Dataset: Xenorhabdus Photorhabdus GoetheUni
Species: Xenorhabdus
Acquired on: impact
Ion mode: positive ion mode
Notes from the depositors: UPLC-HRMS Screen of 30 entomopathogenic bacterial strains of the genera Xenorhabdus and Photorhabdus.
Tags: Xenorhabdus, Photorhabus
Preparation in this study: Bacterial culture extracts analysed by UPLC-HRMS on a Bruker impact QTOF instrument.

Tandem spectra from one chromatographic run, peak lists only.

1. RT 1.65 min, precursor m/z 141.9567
| m/z | rel. int. |
|---|---|
| 97.968 | 58 |
| 98.046 | 61 |
| 100.076 | 59 |
| 101.037 | 98 |
| 105.043 | 46 |
| 108.950 | 98 |
| 110.012 | 49 |
| 113.027 | 125 |
| 115.053 | 999 |
| 116.060 | 198 |
| 117.056 | 598 |
| 118.064 | 268 |
| 118.941 | 80 |
| 120.044 | 212 |
| 125.023 | 69 |
| 127.052 | 124 |
| 128.046 | 85 |
| 128.936 | 49 |
| 128.947 | 63 |
| 129.056 | 85 |
| 130.965 | 54 |
| 138.041 | 49 |

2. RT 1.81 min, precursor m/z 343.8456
| m/z | rel. int. |
|---|---|
| 95.083 | 68 |
| 102.128 | 63 |
| 110.070 | 999 |
| 111.073 | 61 |
| 115.083 | 106 |
| 120.080 | 135 |
| 129.102 | 109 |
| 130.064 | 335 |
| 130.086 | 77 |
| 147.111 | 114 |
| 155.081 | 353 |
| 170.060 | 134 |
| 185.078 | 86 |
| 244.165 | 133 |
| 274.153 | 64 |
| 284.139 | 297 |
| 285.140 | 107 |
| 285.282 | 71 |
| 288.149 | 87 |
| 320.150 | 55 |
| 326.160 | 59 |
| 341.179 | 76 |

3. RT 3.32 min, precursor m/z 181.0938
| m/z | rel. int. |
|---|---|
| 95.064 | 29 |
| 95.084 | 29 |
| 95.970 | 44 |
| 96.935 | 47 |
| 97.967 | 240 |
| 98.059 | 62 |
| 99.041 | 26 |
| 100.930 | 44 |
| 113.117 | 27 |
| 113.962 | 64 |
| 114.052 | 47 |
| 114.089 | 58 |
| 118.940 | 49 |
| 121.074 | 32 |
| 125.069 | 999 |
| 126.073 | 94 |
| 126.968 | 38 |
| 140.047 | 35 |
| 151.083 | 45 |
| 153.102 | 115 |
| 154.104 | 36 |
| 181.097 | 907 |

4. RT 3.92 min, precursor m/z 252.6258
| m/z | rel. int. |
|---|---|
| 97.099 | 99 |
| 110.069 | 453 |
| 110.094 | 158 |
| 113.071 | 73 |
| 115.083 | 71 |
| 117.090 | 95 |
| 120.079 | 999 |
| 121.064 | 153 |
| 121.083 | 66 |
| 128.108 | 86 |
| 129.101 | 447 |
| 130.084 | 163 |
| 138.067 | 122 |
| 144.104 | 82 |
| 147.111 | 145 |
| 155.083 | 70 |
| 156.075 | 165 |
| 166.062 | 88 |
| 175.120 | 68 |
| 211.054 | 72 |
| 211.142 | 88 |
| 235.121 | 105 |

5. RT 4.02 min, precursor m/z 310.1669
| m/z | rel. int. |
|---|---|
| 101.105 | 43 |
| 104.051 | 860 |
| 106.047 | 40 |
| 115.084 | 38 |
| 116.068 | 40 |
| 120.079 | 203 |
| 129.101 | 228 |
| 130.049 | 86 |
| 130.085 | 106 |
| 147.112 | 291 |
| 206.099 | 43 |
| 217.133 | 241 |
| 226.155 | 114 |
| 244.165 | 999 |
| 245.129 | 125 |
| 245.151 | 88 |
| 245.168 | 139 |
| 251.121 | 139 |
| 279.117 | 85 |
| 286.165 | 64 |
| 300.170 | 48 |
| 308.103 | 59 |

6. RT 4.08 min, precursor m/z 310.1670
| m/z | rel. int. |
|---|---|
| 101.106 | 35 |
| 104.051 | 839 |
| 105.054 | 46 |
| 106.047 | 38 |
| 115.085 | 27 |
| 120.079 | 157 |
| 129.101 | 160 |
| 130.048 | 51 |
| 130.085 | 111 |
| 147.112 | 230 |
| 199.116 | 40 |
| 217.134 | 255 |
| 226.155 | 104 |
| 244.165 | 999 |
| 245.129 | 116 |
| 245.149 | 60 |
| 245.168 | 114 |
| 251.121 | 87 |
| 279.115 | 39 |
| 286.166 | 69 |
| 300.172 | 38 |
| 310.168 | 35 |

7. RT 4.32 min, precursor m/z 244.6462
| m/z | rel. int. |
|---|---|
| 98.059 | 108 |
| 103.050 | 82 |
| 103.072 | 150 |
| 105.067 | 999 |
| 106.071 | 583 |
| 107.073 | 100 |
| 110.068 | 279 |
| 115.085 | 69 |
| 116.068 | 156 |
| 117.090 | 99 |
| 120.079 | 608 |
| 121.076 | 81 |
| 122.095 | 151 |
| 123.098 | 265 |
| 130.060 | 154 |
| 147.089 | 180 |
| 154.071 | 271 |
| 167.079 | 81 |
| 183.174 | 76 |
| 201.184 | 267 |
| 239.122 | 102 |
| 241.142 | 111 |

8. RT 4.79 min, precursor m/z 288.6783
| m/z | rel. int. |
|---|---|
| 110.070 | 999 |
| 111.072 | 50 |
| 116.069 | 709 |
| 117.073 | 39 |
| 138.065 | 49 |
| 178.134 | 156 |
| 179.137 | 20 |
| 183.149 | 29 |
| 206.129 | 36 |
| 223.155 | 409 |
| 224.158 | 50 |
| 251.150 | 374 |
| 252.153 | 50 |

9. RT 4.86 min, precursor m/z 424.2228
| m/z | rel. int. |
|---|---|
| 98.082 | 23 |
| 99.090 | 385 |
| 100.074 | 74 |
| 116.069 | 23 |
| 128.106 | 79 |
| 141.112 | 78 |
| 142.096 | 105 |
| 156.101 | 58 |
| 167.154 | 22 |
| 195.149 | 55 |
| 212.175 | 138 |
| 237.171 | 84 |
| 254.197 | 22 |
| 255.181 | 49 |
| 269.185 | 89 |
| 367.270 | 364 |
| 368.273 | 66 |
| 409.292 | 999 |
| 410.294 | 212 |

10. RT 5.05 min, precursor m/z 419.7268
| m/z | rel. int. |
|---|---|
| 116.069 | 30 |
| 120.080 | 20 |
| 133.059 | 39 |
| 149.022 | 24 |
| 155.081 | 135 |
| 183.149 | 141 |
| 213.087 | 137 |
| 217.133 | 120 |
| 230.113 | 999 |
| 231.116 | 100 |
| 240.170 | 39 |
| 245.129 | 94 |
| 252.134 | 90 |
| 337.223 | 264 |
| 338.226 | 52 |
| 365.218 | 260 |
| 366.221 | 42 |
| 399.203 | 108 |
| 400.206 | 23 |

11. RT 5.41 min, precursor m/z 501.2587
| m/z | rel. int. |
|---|---|
| 116.069 | 100 |
| 120.079 | 20 |
| 133.060 | 35 |
| 136.074 | 24 |
| 155.081 | 24 |
| 173.128 | 23 |
| 183.149 | 29 |
| 213.087 | 87 |
| 230.113 | 999 |
| 231.117 | 100 |
| 233.128 | 31 |
| 261.123 | 36 |
| 337.224 | 78 |
| 365.218 | 59 |
| 501.260 | 36 |

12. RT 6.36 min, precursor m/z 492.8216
| m/z | rel. int. |
|---|---|
| 116.069 | 999 |
| 117.071 | 55 |
| 120.079 | 57 |
| 128.107 | 104 |
| 183.150 | 96 |
| 211.144 | 122 |
| 215.138 | 139 |
| 229.154 | 361 |
| 244.128 | 83 |
| 260.183 | 84 |
| 316.222 | 88 |
| 316.725 | 84 |
| 326.208 | 65 |
| 330.222 | 226 |
| 330.725 | 57 |
| 367.270 | 77 |
| 378.745 | 133 |
| 409.290 | 166 |
| 435.288 | 268 |
| 435.794 | 101 |
| 489.279 | 61 |
| 492.822 | 824 |

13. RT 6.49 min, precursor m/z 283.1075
| m/z | rel. int. |
|---|---|
| 95.083 | 53 |
| 96.078 | 68 |
| 97.062 | 66 |
| 97.082 | 41 |
| 107.047 | 46 |
| 107.084 | 44 |
| 110.058 | 160 |
| 125.098 | 44 |
| 127.050 | 40 |
| 129.070 | 50 |
| 130.063 | 127 |
| 139.085 | 999 |
| 140.091 | 55 |
| 159.063 | 40 |
| 167.083 | 69 |
| 201.045 | 99 |
| 207.173 | 46 |
| 220.086 | 42 |
| 228.173 | 55 |
| 244.205 | 59 |
| 264.231 | 42 |
| 270.221 | 83 |

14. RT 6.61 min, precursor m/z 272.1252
| m/z | rel. int. |
|---|---|
| 105.032 | 59 |
| 105.066 | 135 |
| 106.064 | 178 |
| 107.072 | 154 |
| 109.100 | 70 |
| 111.983 | 129 |
| 116.046 | 75 |
| 117.069 | 57 |
| 118.064 | 174 |
| 120.079 | 143 |
| 121.099 | 51 |
| 132.080 | 126 |
| 144.044 | 618 |
| 145.046 | 83 |
| 159.042 | 126 |
| 167.059 | 193 |
| 185.072 | 63 |
| 236.201 | 102 |
| 236.225 | 77 |
| 252.175 | 999 |
| 253.176 | 260 |
| 272.124 | 154 |

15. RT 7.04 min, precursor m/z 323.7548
| m/z | rel. int. |
|---|---|
| 128.105 | 360 |
| 129.106 | 36 |
| 142.158 | 31 |
| 156.101 | 114 |
| 162.128 | 32 |
| 179.155 | 46 |
| 204.148 | 48 |
| 219.161 | 40 |
| 221.177 | 124 |
| 232.206 | 41 |
| 238.200 | 71 |
| 242.189 | 31 |
| 254.196 | 130 |
| 275.725 | 65 |
| 285.232 | 40 |
| 285.281 | 40 |
| 301.264 | 77 |
| 314.749 | 999 |
| 315.252 | 379 |
| 315.755 | 194 |
| 316.256 | 66 |
| 323.756 | 310 |

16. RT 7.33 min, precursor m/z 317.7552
| m/z | rel. int. |
|---|---|
| 108.078 | 179 |
| 120.080 | 158 |
| 124.087 | 84 |
| 128.106 | 981 |
| 134.095 | 243 |
| 156.100 | 168 |
| 161.107 | 187 |
| 162.128 | 469 |
| 175.123 | 112 |
| 179.155 | 334 |
| 187.123 | 105 |
| 204.149 | 483 |
| 220.205 | 127 |
| 221.176 | 710 |
| 234.222 | 999 |
| 235.225 | 149 |
| 238.202 | 278 |
| 254.197 | 138 |
| 272.237 | 145 |
| 289.263 | 103 |
| 314.259 | 175 |
| 316.198 | 88 |

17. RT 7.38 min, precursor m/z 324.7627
| m/z | rel. int. |
|---|---|
| 128.106 | 999 |
| 129.109 | 92 |
| 142.159 | 130 |
| 156.102 | 201 |
| 162.128 | 283 |
| 175.123 | 206 |
| 179.154 | 158 |
| 204.149 | 266 |
| 217.145 | 79 |
| 221.176 | 325 |
| 238.202 | 428 |
| 239.206 | 77 |
| 246.209 | 147 |
| 254.197 | 549 |
| 285.280 | 89 |
| 303.279 | 71 |
| 315.757 | 558 |
| 316.258 | 190 |
| 322.255 | 924 |
| 322.756 | 340 |
| 323.257 | 77 |
| 324.762 | 900 |

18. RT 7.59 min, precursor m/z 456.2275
| m/z | rel. int. |
|---|---|
| 116.070 | 123 |
| 119.048 | 70 |
| 129.103 | 95 |
| 130.063 | 173 |
| 132.080 | 170 |
| 136.075 | 999 |
| 137.077 | 96 |
| 159.092 | 888 |
| 170.059 | 212 |
| 187.087 | 116 |
| 220.207 | 119 |
| 247.143 | 87 |
| 248.109 | 80 |
| 250.122 | 78 |
| 252.174 | 78 |
| 270.160 | 99 |
| 277.134 | 65 |
| 305.129 | 96 |
| 322.154 | 325 |
| 333.123 | 78 |
| 350.147 | 230 |
| 351.153 | 68 |

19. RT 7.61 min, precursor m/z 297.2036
| m/z | rel. int. |
|---|---|
| 95.084 | 652 |
| 103.079 | 233 |
| 113.113 | 205 |
| 121.086 | 224 |
| 128.106 | 260 |
| 131.071 | 201 |
| 137.047 | 251 |
| 144.041 | 233 |
| 159.972 | 214 |
| 173.095 | 210 |
| 188.003 | 301 |
| 189.040 | 219 |
| 200.867 | 233 |
| 208.142 | 224 |
| 224.047 | 251 |
| 232.201 | 210 |
| 235.069 | 201 |
| 239.203 | 739 |
| 279.064 | 242 |
| 282.053 | 401 |
| 288.264 | 233 |
| 297.202 | 999 |

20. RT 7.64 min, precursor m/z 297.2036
| m/z | rel. int. |
|---|---|
| 97.062 | 109 |
| 103.074 | 232 |
| 105.069 | 125 |
| 106.062 | 111 |
| 109.103 | 137 |
| 111.080 | 144 |
| 137.069 | 298 |
| 145.026 | 150 |
| 151.922 | 107 |
| 155.068 | 105 |
| 156.057 | 123 |
| 158.094 | 100 |
| 176.142 | 117 |
| 186.998 | 115 |
| 207.176 | 197 |
| 212.872 | 115 |
| 239.201 | 140 |
| 257.245 | 207 |
| 276.265 | 117 |
| 282.052 | 999 |
| 283.056 | 162 |
| 297.203 | 529 |

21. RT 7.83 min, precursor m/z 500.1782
| m/z | rel. int. |
|---|---|
| 102.065 | 50 |
| 116.070 | 68 |
| 124.080 | 42 |
| 129.090 | 22 |
| 130.064 | 653 |
| 131.067 | 33 |
| 133.085 | 139 |
| 153.101 | 27 |
| 168.106 | 23 |
| 170.059 | 25 |
| 175.114 | 34 |
| 177.111 | 75 |
| 191.129 | 24 |
| 220.206 | 27 |
| 221.139 | 31 |
| 229.154 | 24 |
| 243.152 | 29 |
| 393.143 | 23 |
| 427.151 | 24 |
| 436.655 | 34 |
| 491.175 | 59 |
| 500.178 | 999 |

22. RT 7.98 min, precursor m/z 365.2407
| m/z | rel. int. |
|---|---|
| 96.078 | 44 |
| 107.046 | 34 |
| 113.962 | 42 |
| 116.067 | 87 |
| 117.067 | 33 |
| 128.106 | 37 |
| 130.064 | 64 |
| 144.043 | 50 |
| 145.100 | 34 |
| 154.085 | 80 |
| 157.082 | 54 |
| 164.069 | 30 |
| 180.052 | 59 |
| 210.128 | 36 |
| 218.126 | 34 |
| 220.204 | 48 |
| 230.189 | 35 |
| 233.162 | 38 |
| 252.157 | 651 |
| 253.152 | 53 |
| 295.368 | 32 |
| 365.242 | 999 |

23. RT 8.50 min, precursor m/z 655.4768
| m/z | rel. int. |
|---|---|
| 102.066 | 154 |
| 124.080 | 274 |
| 133.085 | 493 |
| 138.114 | 184 |
| 139.121 | 452 |
| 177.112 | 239 |
| 228.138 | 479 |
| 245.165 | 796 |
| 246.167 | 160 |
| 326.247 | 181 |
| 352.263 | 280 |
| 406.294 | 195 |
| 407.300 | 179 |
| 480.357 | 168 |
| 513.343 | 688 |
| 514.347 | 249 |
| 635.452 | 384 |
| 636.458 | 165 |
| 637.468 | 467 |
| 638.471 | 173 |
| 653.464 | 615 |
| 655.479 | 999 |

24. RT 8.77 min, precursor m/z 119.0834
| m/z | rel. int. |
|---|---|
| 95.047 | 670 |
| 95.952 | 250 |
| 97.951 | 219 |
| 99.945 | 493 |
| 100.941 | 207 |
| 101.943 | 177 |
| 103.023 | 61 |
| 103.052 | 591 |
| 104.059 | 402 |
| 105.044 | 67 |
| 109.940 | 457 |
| 115.052 | 999 |
| 117.067 | 408 |
| 119.087 | 609 |

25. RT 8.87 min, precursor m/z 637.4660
| m/z | rel. int. |
|---|---|
| 101.058 | 180 |
| 102.066 | 268 |
| 109.074 | 270 |
| 124.079 | 378 |
| 129.090 | 173 |
| 131.087 | 306 |
| 133.085 | 999 |
| 136.075 | 148 |
| 146.093 | 165 |
| 147.101 | 269 |
| 153.100 | 178 |
| 177.112 | 452 |
| 191.128 | 175 |
| 234.222 | 164 |
| 245.215 | 226 |
| 246.221 | 152 |
| 262.240 | 207 |
| 326.248 | 220 |
| 352.263 | 756 |
| 353.268 | 212 |
| 369.288 | 201 |
| 637.469 | 739 |

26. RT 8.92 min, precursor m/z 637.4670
| m/z | rel. int. |
|---|---|
| 101.058 | 127 |
| 102.066 | 314 |
| 103.073 | 129 |
| 109.073 | 207 |
| 124.079 | 408 |
| 129.090 | 169 |
| 131.087 | 277 |
| 133.085 | 999 |
| 136.074 | 231 |
| 146.093 | 202 |
| 147.101 | 270 |
| 153.100 | 217 |
| 177.112 | 392 |
| 234.221 | 182 |
| 245.213 | 310 |
| 246.221 | 198 |
| 262.240 | 306 |
| 326.248 | 300 |
| 352.263 | 670 |
| 353.266 | 239 |
| 369.289 | 230 |
| 637.468 | 997 |

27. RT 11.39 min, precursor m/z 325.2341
| m/z | rel. int. |
|---|---|
| 95.082 | 420 |
| 96.077 | 533 |
| 119.084 | 461 |
| 120.080 | 318 |
| 131.001 | 502 |
| 136.074 | 277 |
| 142.015 | 394 |
| 159.021 | 318 |
| 163.135 | 343 |
| 169.024 | 292 |
| 169.134 | 374 |
| 181.052 | 282 |
| 188.100 | 292 |
| 203.114 | 277 |
| 224.062 | 318 |
| 238.071 | 379 |
| 267.165 | 323 |
| 278.173 | 297 |
| 279.169 | 328 |
| 286.244 | 353 |
| 294.134 | 379 |
| 325.235 | 999 |

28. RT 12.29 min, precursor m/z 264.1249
| m/z | rel. int. |
|---|---|
| 96.085 | 385 |
| 102.089 | 314 |
| 105.068 | 621 |
| 107.966 | 428 |
| 112.080 | 328 |
| 124.076 | 271 |
| 129.987 | 357 |
| 136.076 | 628 |
| 138.100 | 293 |
| 140.971 | 285 |
| 144.971 | 421 |
| 149.085 | 307 |
| 163.077 | 328 |
| 163.939 | 271 |
| 173.116 | 300 |
| 197.128 | 328 |
| 238.283 | 342 |
| 240.179 | 364 |
| 241.122 | 457 |
| 249.246 | 378 |
| 261.129 | 999 |
| 262.203 | 307 |

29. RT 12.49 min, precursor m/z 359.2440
| m/z | rel. int. |
|---|---|
| 95.083 | 308 |
| 103.075 | 245 |
| 105.068 | 348 |
| 112.074 | 240 |
| 115.962 | 325 |
| 119.084 | 337 |
| 133.976 | 268 |
| 134.095 | 331 |
| 147.998 | 240 |
| 158.965 | 417 |
| 184.888 | 377 |
| 193.051 | 257 |
| 209.009 | 263 |
| 266.167 | 280 |
| 267.986 | 285 |
| 268.302 | 725 |
| 269.302 | 274 |
| 340.279 | 240 |
| 343.198 | 303 |
| 344.327 | 308 |
| 355.283 | 999 |
| 357.259 | 308 |

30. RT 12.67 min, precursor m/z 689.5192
| m/z | rel. int. |
|---|---|
| 119.084 | 141 |
| 133.084 | 60 |
| 226.951 | 202 |
| 239.238 | 112 |
| 295.118 | 165 |
| 313.274 | 150 |
| 331.281 | 64 |
| 353.267 | 716 |
| 354.269 | 999 |
| 355.271 | 585 |
| 356.273 | 101 |
| 359.244 | 314 |
| 359.746 | 187 |
| 360.240 | 117 |
| 360.745 | 86 |
| 361.245 | 56 |
| 407.238 | 60 |
| 524.383 | 118 |
| 524.882 | 92 |
| 541.316 | 155 |
| 675.392 | 100 |
| 685.432 | 92 |

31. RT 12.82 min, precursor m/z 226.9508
| m/z | rel. int. |
|---|---|
| 95.048 | 172 |
| 96.078 | 154 |
| 96.936 | 999 |
| 98.962 | 246 |
| 103.948 | 150 |
| 105.045 | 202 |
| 109.967 | 185 |
| 112.087 | 163 |
| 114.945 | 951 |
| 115.962 | 189 |
| 118.965 | 238 |
| 120.041 | 163 |
| 126.967 | 348 |
| 127.973 | 357 |
| 132.963 | 180 |
| 137.963 | 678 |
| 155.975 | 405 |
| 157.994 | 167 |
| 165.054 | 489 |
| 181.096 | 163 |
| 184.113 | 154 |
| 207.029 | 154 |

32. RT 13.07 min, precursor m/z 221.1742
| m/z | rel. int. |
|---|---|
| 95.083 | 290 |
| 96.078 | 286 |
| 96.935 | 589 |
| 101.957 | 367 |
| 103.053 | 196 |
| 106.063 | 278 |
| 114.947 | 218 |
| 116.971 | 192 |
| 118.064 | 999 |
| 118.155 | 201 |
| 120.080 | 316 |
| 122.093 | 192 |
| 123.102 | 367 |
| 125.952 | 239 |
| 127.973 | 252 |
| 137.961 | 525 |
| 141.934 | 333 |
| 144.081 | 188 |
| 155.973 | 222 |
| 159.947 | 448 |
| 204.173 | 248 |
| 218.193 | 192 |

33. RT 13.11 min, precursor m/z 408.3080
| m/z | rel. int. |
|---|---|
| 95.032 | 264 |
| 108.040 | 225 |
| 109.048 | 158 |
| 118.063 | 108 |
| 123.063 | 246 |
| 129.989 | 191 |
| 135.000 | 231 |
| 135.116 | 102 |
| 150.088 | 250 |
| 151.096 | 244 |
| 164.104 | 225 |
| 178.119 | 323 |
| 184.888 | 426 |
| 187.085 | 106 |
| 192.136 | 185 |
| 206.152 | 175 |
| 220.168 | 128 |
| 221.174 | 453 |
| 250.177 | 999 |
| 266.173 | 114 |
| 312.799 | 106 |
| 317.154 | 100 |

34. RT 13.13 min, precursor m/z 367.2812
| m/z | rel. int. |
|---|---|
| 101.058 | 171 |
| 118.063 | 213 |
| 123.112 | 234 |
| 124.072 | 171 |
| 129.986 | 213 |
| 130.990 | 180 |
| 132.101 | 318 |
| 139.071 | 238 |
| 142.107 | 188 |
| 167.084 | 188 |
| 184.890 | 986 |
| 184.986 | 176 |
| 203.109 | 226 |
| 220.209 | 238 |
| 226.212 | 192 |
| 226.857 | 196 |
| 250.099 | 167 |
| 252.877 | 205 |
| 255.082 | 339 |
| 296.212 | 167 |
| 355.751 | 180 |
| 367.283 | 999 |

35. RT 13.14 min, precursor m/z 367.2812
| m/z | rel. int. |
|---|---|
| 98.092 | 235 |
| 109.097 | 289 |
| 133.087 | 164 |
| 135.043 | 169 |
| 142.977 | 226 |
| 152.099 | 173 |
| 163.126 | 169 |
| 184.890 | 391 |
| 185.043 | 186 |
| 186.152 | 213 |
| 218.194 | 382 |
| 221.255 | 164 |
| 236.207 | 164 |
| 238.066 | 244 |
| 244.207 | 160 |
| 252.875 | 213 |
| 255.081 | 258 |
| 257.107 | 178 |
| 266.734 | 160 |
| 282.186 | 160 |
| 328.294 | 400 |
| 367.283 | 999 |

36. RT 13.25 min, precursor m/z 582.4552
| m/z | rel. int. |
|---|---|
| 106.949 | 20 |
| 133.084 | 66 |
| 141.111 | 25 |
| 158.964 | 81 |
| 226.948 | 94 |
| 227.955 | 35 |
| 283.262 | 999 |
| 284.267 | 110 |
| 301.210 | 74 |
| 302.213 | 38 |
| 313.271 | 29 |
| 482.398 | 41 |
| 565.437 | 52 |
| 582.458 | 32 |

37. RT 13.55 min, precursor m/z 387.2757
| m/z | rel. int. |
|---|---|
| 95.092 | 360 |
| 103.038 | 213 |
| 107.965 | 347 |
| 121.088 | 280 |
| 141.112 | 238 |
| 149.023 | 414 |
| 182.894 | 317 |
| 184.889 | 999 |
| 191.109 | 305 |
| 228.084 | 213 |
| 252.876 | 238 |
| 254.880 | 225 |
| 258.883 | 323 |
| 283.172 | 256 |
| 287.078 | 238 |
| 309.237 | 238 |
| 338.833 | 353 |
| 384.361 | 231 |
| 384.810 | 250 |
| 385.178 | 262 |
| 385.294 | 761 |
| 387.274 | 244 |

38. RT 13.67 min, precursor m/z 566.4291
| m/z | rel. int. |
|---|---|
| 97.099 | 60 |
| 241.021 | 85 |
| 254.147 | 109 |
| 255.142 | 122 |
| 267.268 | 257 |
| 341.305 | 376 |
| 342.308 | 134 |
| 359.314 | 126 |
| 385.779 | 93 |
| 387.276 | 999 |
| 387.776 | 578 |
| 388.275 | 439 |
| 388.776 | 218 |
| 389.277 | 95 |
| 415.237 | 105 |
| 433.247 | 118 |
| 489.272 | 67 |
| 491.267 | 63 |
| 507.280 | 126 |
| 508.290 | 90 |
| 509.278 | 90 |
| 566.431 | 69 |

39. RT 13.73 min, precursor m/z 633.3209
| m/z | rel. int. |
|---|---|
| 95.083 | 119 |
| 99.042 | 115 |
| 107.967 | 109 |
| 119.084 | 656 |
| 120.087 | 339 |
| 129.985 | 236 |
| 131.087 | 115 |
| 133.064 | 169 |
| 158.964 | 479 |
| 177.114 | 130 |
| 220.210 | 121 |
| 226.951 | 611 |
| 227.957 | 138 |
| 249.808 | 113 |
| 297.682 | 113 |
| 301.178 | 119 |
| 430.912 | 109 |
| 447.365 | 123 |
| 613.349 | 125 |
| 629.555 | 121 |
| 631.480 | 187 |
| 633.320 | 999 |

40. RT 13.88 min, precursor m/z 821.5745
| m/z | rel. int. |
|---|---|
| 98.069 | 67 |
| 111.042 | 28 |
| 112.085 | 326 |
| 113.089 | 23 |
| 119.084 | 633 |
| 120.088 | 40 |
| 129.053 | 20 |
| 133.064 | 31 |
| 135.080 | 22 |
| 141.112 | 999 |
| 142.114 | 56 |
| 146.095 | 48 |
| 226.952 | 39 |
| 545.382 | 36 |
| 588.429 | 24 |
| 679.455 | 52 |
| 680.461 | 23 |
| 681.473 | 175 |
| 682.476 | 82 |
| 722.498 | 146 |
| 723.503 | 73 |
| 724.507 | 21 |

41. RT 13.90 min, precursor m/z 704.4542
| m/z | rel. int. |
|---|---|
| 111.042 | 12 |
| 119.084 | 365 |
| 120.087 | 136 |
| 121.090 | 29 |
| 129.053 | 18 |
| 133.064 | 17 |
| 135.080 | 24 |
| 158.964 | 23 |
| 226.951 | 92 |
| 265.962 | 13 |
| 362.926 | 19 |
| 430.916 | 17 |
| 683.475 | 34 |
| 704.458 | 999 |

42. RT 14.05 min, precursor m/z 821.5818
| m/z | rel. int. |
|---|---|
| 98.069 | 52 |
| 112.085 | 307 |
| 113.089 | 22 |
| 119.084 | 546 |
| 120.088 | 39 |
| 129.054 | 24 |
| 133.063 | 32 |
| 141.112 | 999 |
| 142.115 | 64 |
| 146.096 | 29 |
| 413.325 | 30 |
| 545.383 | 23 |
| 547.398 | 23 |
| 588.425 | 32 |
| 679.457 | 55 |
| 680.459 | 22 |
| 681.472 | 161 |
| 682.477 | 66 |
| 722.499 | 178 |
| 723.502 | 72 |
| 751.525 | 24 |

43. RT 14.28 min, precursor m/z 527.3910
| m/z | rel. int. |
|---|---|
| 129.986 | 344 |
| 133.085 | 976 |
| 141.113 | 999 |
| 158.962 | 570 |
| 171.140 | 143 |
| 177.115 | 164 |
| 184.889 | 659 |
| 185.881 | 112 |
| 226.950 | 240 |
| 252.876 | 586 |
| 253.875 | 114 |
| 265.963 | 197 |
| 283.171 | 164 |
| 320.860 | 340 |
| 327.200 | 371 |
| 328.205 | 178 |
| 330.850 | 145 |
| 341.190 | 112 |
| 360.321 | 288 |
| 523.288 | 135 |
| 525.380 | 367 |
| 527.390 | 259 |

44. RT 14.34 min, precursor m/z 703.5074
| m/z | rel. int. |
|---|---|
| 117.089 | 66 |
| 119.085 | 210 |
| 129.985 | 58 |
| 133.083 | 136 |
| 158.964 | 94 |
| 177.113 | 58 |
| 221.139 | 68 |
| 226.951 | 999 |
| 228.955 | 57 |
| 265.960 | 56 |
| 294.938 | 386 |
| 361.331 | 90 |
| 362.925 | 415 |
| 363.250 | 130 |
| 401.926 | 58 |
| 419.239 | 120 |
| 430.912 | 438 |
| 498.901 | 100 |
| 566.890 | 122 |
| 620.417 | 63 |
| 664.442 | 68 |
| 665.442 | 68 |

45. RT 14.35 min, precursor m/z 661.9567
| m/z | rel. int. |
|---|---|
| 95.083 | 180 |
| 102.066 | 121 |
| 117.089 | 154 |
| 124.079 | 180 |
| 131.068 | 112 |
| 133.085 | 999 |
| 144.076 | 270 |
| 158.964 | 115 |
| 166.089 | 170 |
| 177.112 | 660 |
| 188.103 | 227 |
| 210.114 | 109 |
| 221.139 | 184 |
| 226.950 | 203 |
| 232.127 | 98 |
| 254.144 | 113 |
| 265.161 | 96 |
| 320.865 | 158 |
| 397.240 | 90 |
| 523.472 | 681 |
| 524.473 | 262 |
| 661.957 | 330 |

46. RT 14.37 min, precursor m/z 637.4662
| m/z | rel. int. |
|---|---|
| 99.114 | 109 |
| 117.089 | 167 |
| 133.084 | 999 |
| 144.075 | 122 |
| 158.963 | 181 |
| 166.091 | 182 |
| 177.112 | 640 |
| 188.104 | 241 |
| 210.115 | 198 |
| 221.139 | 385 |
| 226.951 | 959 |
| 232.129 | 115 |
| 294.939 | 116 |
| 341.339 | 120 |
| 362.926 | 283 |
| 430.915 | 154 |
| 628.956 | 397 |
| 629.461 | 290 |
| 629.957 | 162 |
| 631.433 | 218 |
| 631.938 | 144 |
| 637.469 | 723 |

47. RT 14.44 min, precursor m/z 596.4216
| m/z | rel. int. |
|---|---|
| 102.066 | 228 |
| 129.986 | 143 |
| 133.085 | 999 |
| 135.002 | 176 |
| 144.076 | 233 |
| 155.098 | 121 |
| 158.965 | 350 |
| 166.090 | 175 |
| 177.113 | 771 |
| 184.889 | 154 |
| 188.103 | 251 |
| 191.029 | 116 |
| 199.125 | 110 |
| 221.138 | 240 |
| 226.952 | 630 |
| 252.877 | 205 |
| 265.165 | 173 |
| 310.305 | 116 |
| 320.864 | 291 |
| 341.339 | 151 |
| 593.427 | 107 |
| 593.514 | 131 |

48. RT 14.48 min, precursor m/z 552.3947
| m/z | rel. int. |
|---|---|
| 97.100 | 31 |
| 102.066 | 21 |
| 129.986 | 20 |
| 133.084 | 154 |
| 144.075 | 48 |
| 155.098 | 24 |
| 166.091 | 27 |
| 177.113 | 105 |
| 178.115 | 24 |
| 188.104 | 48 |
| 199.125 | 20 |
| 210.119 | 21 |
| 216.924 | 26 |
| 221.139 | 49 |
| 226.950 | 21 |
| 298.346 | 29 |
| 336.257 | 28 |
| 550.628 | 999 |

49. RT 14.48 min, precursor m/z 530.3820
| m/z | rel. int. |
|---|---|
| 99.116 | 73 |
| 102.067 | 58 |
| 117.089 | 97 |
| 124.079 | 67 |
| 131.069 | 93 |
| 133.085 | 999 |
| 144.076 | 250 |
| 155.098 | 109 |
| 158.964 | 135 |
| 166.090 | 251 |
| 177.111 | 341 |
| 188.103 | 103 |
| 199.125 | 125 |
| 205.108 | 51 |
| 210.118 | 95 |
| 221.139 | 163 |
| 226.951 | 148 |
| 232.127 | 75 |
| 243.149 | 47 |
| 265.163 | 118 |
| 327.206 | 56 |
| 525.287 | 112 |

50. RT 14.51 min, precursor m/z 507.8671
| m/z | rel. int. |
|---|---|
| 97.099 | 148 |
| 133.085 | 999 |
| 144.076 | 331 |
| 155.098 | 176 |
| 166.090 | 690 |
| 177.112 | 540 |
| 188.103 | 627 |
| 210.117 | 189 |
| 221.137 | 177 |
| 232.128 | 267 |
| 362.225 | 336 |
| 373.213 | 571 |
| 469.377 | 359 |
| 470.380 | 224 |
| 481.261 | 175 |
| 496.879 | 439 |
| 497.378 | 402 |
| 497.881 | 149 |
| 499.353 | 707 |
| 499.853 | 307 |
| 500.358 | 168 |
| 507.864 | 698 |

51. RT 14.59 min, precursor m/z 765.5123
| m/z | rel. int. |
|---|---|
| 98.069 | 44 |
| 111.042 | 22 |
| 112.085 | 304 |
| 119.084 | 500 |
| 120.087 | 31 |
| 129.053 | 26 |
| 133.064 | 22 |
| 141.112 | 999 |
| 142.115 | 72 |
| 146.095 | 26 |
| 226.951 | 59 |
| 357.264 | 28 |
| 532.364 | 24 |
| 623.393 | 36 |
| 625.410 | 145 |
| 626.414 | 66 |
| 666.438 | 142 |
| 667.442 | 60 |

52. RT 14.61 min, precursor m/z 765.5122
| m/z | rel. int. |
|---|---|
| 98.070 | 49 |
| 111.043 | 20 |
| 112.085 | 247 |
| 119.084 | 357 |
| 129.987 | 22 |
| 141.112 | 999 |
| 142.115 | 79 |
| 226.951 | 66 |
| 491.335 | 32 |
| 623.393 | 37 |
| 625.407 | 148 |
| 626.413 | 71 |
| 627.418 | 22 |
| 666.436 | 145 |
| 667.441 | 69 |

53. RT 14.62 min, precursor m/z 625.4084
| m/z | rel. int. |
|---|---|
| 119.084 | 999 |
| 120.087 | 119 |
| 129.055 | 31 |
| 133.086 | 46 |
| 158.964 | 112 |
| 160.968 | 26 |
| 205.111 | 29 |
| 216.924 | 32 |
| 226.952 | 154 |
| 265.963 | 38 |
| 352.896 | 27 |
| 383.141 | 45 |
| 415.248 | 39 |
| 439.210 | 89 |
| 495.262 | 216 |
| 496.265 | 63 |
| 551.328 | 227 |
| 552.327 | 64 |
| 607.389 | 114 |
| 608.391 | 39 |
| 609.395 | 36 |
| 623.520 | 28 |

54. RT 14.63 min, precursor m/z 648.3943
| m/z | rel. int. |
|---|---|
| 98.982 | 144 |
| 111.042 | 34 |
| 119.084 | 480 |
| 120.086 | 206 |
| 121.089 | 101 |
| 129.987 | 91 |
| 133.084 | 33 |
| 158.964 | 58 |
| 177.111 | 60 |
| 180.990 | 64 |
| 185.891 | 30 |
| 199.000 | 84 |
| 226.951 | 205 |
| 242.925 | 86 |
| 243.942 | 74 |
| 362.924 | 41 |
| 443.306 | 49 |
| 578.472 | 30 |
| 627.409 | 65 |
| 645.510 | 33 |
| 645.634 | 30 |
| 648.394 | 999 |

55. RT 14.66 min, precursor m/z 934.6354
| m/z | rel. int. |
|---|---|
| 158.963 | 343 |
| 219.176 | 133 |
| 226.952 | 999 |
| 259.170 | 287 |
| 265.963 | 189 |
| 301.213 | 87 |
| 320.866 | 120 |
| 352.897 | 128 |
| 362.928 | 222 |
| 415.176 | 249 |
| 416.184 | 79 |
| 430.915 | 236 |
| 471.239 | 176 |
| 498.905 | 175 |
| 527.300 | 246 |
| 528.301 | 124 |
| 581.238 | 142 |
| 583.362 | 98 |
| 693.365 | 246 |
| 731.409 | 90 |
| 749.422 | 184 |
| 750.441 | 87 |

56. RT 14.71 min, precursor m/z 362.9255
| m/z | rel. int. |
|---|---|
| 99.005 | 35 |
| 105.032 | 103 |
| 108.989 | 35 |
| 121.098 | 24 |
| 129.985 | 91 |
| 138.997 | 35 |
| 151.091 | 29 |
| 158.964 | 999 |
| 159.123 | 23 |
| 162.908 | 30 |
| 163.075 | 83 |
| 176.974 | 26 |
| 182.895 | 35 |
| 184.888 | 142 |
| 185.888 | 46 |
| 197.986 | 35 |
| 223.094 | 27 |
| 226.952 | 312 |
| 244.209 | 33 |
| 255.083 | 49 |
| 351.246 | 26 |
| 361.151 | 53 |

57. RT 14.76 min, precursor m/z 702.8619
| m/z | rel. int. |
|---|---|
| 119.084 | 263 |
| 129.985 | 182 |
| 133.084 | 70 |
| 158.963 | 243 |
| 177.112 | 59 |
| 223.065 | 79 |
| 226.951 | 999 |
| 227.953 | 65 |
| 265.962 | 46 |
| 281.048 | 48 |
| 285.012 | 47 |
| 294.939 | 88 |
| 297.078 | 57 |
| 299.063 | 45 |
| 304.972 | 45 |
| 311.293 | 68 |
| 355.067 | 83 |
| 362.925 | 273 |
| 371.101 | 83 |
| 430.914 | 174 |
| 699.423 | 181 |
| 700.421 | 65 |

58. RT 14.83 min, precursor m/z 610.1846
| m/z | rel. int. |
|---|---|
| 147.064 | 149 |
| 149.044 | 120 |
| 221.085 | 303 |
| 222.085 | 59 |
| 223.080 | 46 |
| 226.951 | 69 |
| 239.094 | 186 |
| 265.963 | 51 |
| 266.999 | 189 |
| 281.051 | 250 |
| 282.051 | 68 |
| 285.010 | 111 |
| 299.062 | 185 |
| 355.070 | 999 |
| 356.070 | 381 |
| 357.069 | 164 |
| 400.984 | 101 |
| 415.037 | 87 |
| 416.041 | 48 |
| 418.996 | 55 |
| 489.053 | 50 |
| 610.185 | 112 |

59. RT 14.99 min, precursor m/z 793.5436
| m/z | rel. int. |
|---|---|
| 98.069 | 70 |
| 112.085 | 331 |
| 119.084 | 326 |
| 120.087 | 25 |
| 133.063 | 89 |
| 141.112 | 999 |
| 142.116 | 61 |
| 146.095 | 32 |
| 226.951 | 32 |
| 239.236 | 74 |
| 385.293 | 59 |
| 426.320 | 26 |
| 517.352 | 66 |
| 519.368 | 32 |
| 560.393 | 57 |
| 651.425 | 101 |
| 652.425 | 46 |
| 665.443 | 43 |
| 694.467 | 234 |
| 695.471 | 108 |
| 696.473 | 28 |
| 735.492 | 26 |

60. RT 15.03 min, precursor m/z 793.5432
| m/z | rel. int. |
|---|---|
| 98.070 | 65 |
| 111.043 | 25 |
| 112.085 | 300 |
| 119.084 | 319 |
| 120.087 | 29 |
| 133.063 | 88 |
| 141.112 | 999 |
| 142.115 | 65 |
| 146.096 | 26 |
| 239.236 | 58 |
| 385.294 | 48 |
| 517.353 | 78 |
| 518.356 | 32 |
| 519.368 | 34 |
| 560.394 | 66 |
| 651.425 | 136 |
| 652.429 | 50 |
| 665.440 | 37 |
| 694.467 | 244 |
| 695.470 | 111 |
| 696.475 | 28 |
| 735.494 | 29 |

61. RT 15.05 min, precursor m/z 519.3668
| m/z | rel. int. |
|---|---|
| 103.074 | 219 |
| 107.964 | 371 |
| 111.042 | 191 |
| 135.080 | 226 |
| 158.964 | 999 |
| 184.889 | 121 |
| 191.032 | 111 |
| 216.923 | 140 |
| 226.951 | 558 |
| 239.239 | 324 |
| 243.940 | 300 |
| 249.908 | 125 |
| 265.962 | 256 |
| 317.898 | 125 |
| 318.158 | 260 |
| 320.260 | 133 |
| 385.295 | 117 |
| 398.810 | 123 |
| 403.202 | 125 |
| 517.371 | 548 |
| 517.437 | 107 |
| 519.368 | 195 |

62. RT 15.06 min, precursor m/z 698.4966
| m/z | rel. int. |
|---|---|
| 119.084 | 336 |
| 120.088 | 84 |
| 129.986 | 45 |
| 158.964 | 241 |
| 218.919 | 62 |
| 226.951 | 999 |
| 227.200 | 104 |
| 239.236 | 83 |
| 265.249 | 58 |
| 265.961 | 37 |
| 294.938 | 51 |
| 311.289 | 43 |
| 362.926 | 224 |
| 385.295 | 101 |
| 411.309 | 59 |
| 430.914 | 121 |
| 519.369 | 60 |
| 545.386 | 36 |
| 557.456 | 37 |
| 693.562 | 36 |
| 694.566 | 136 |
| 695.571 | 57 |
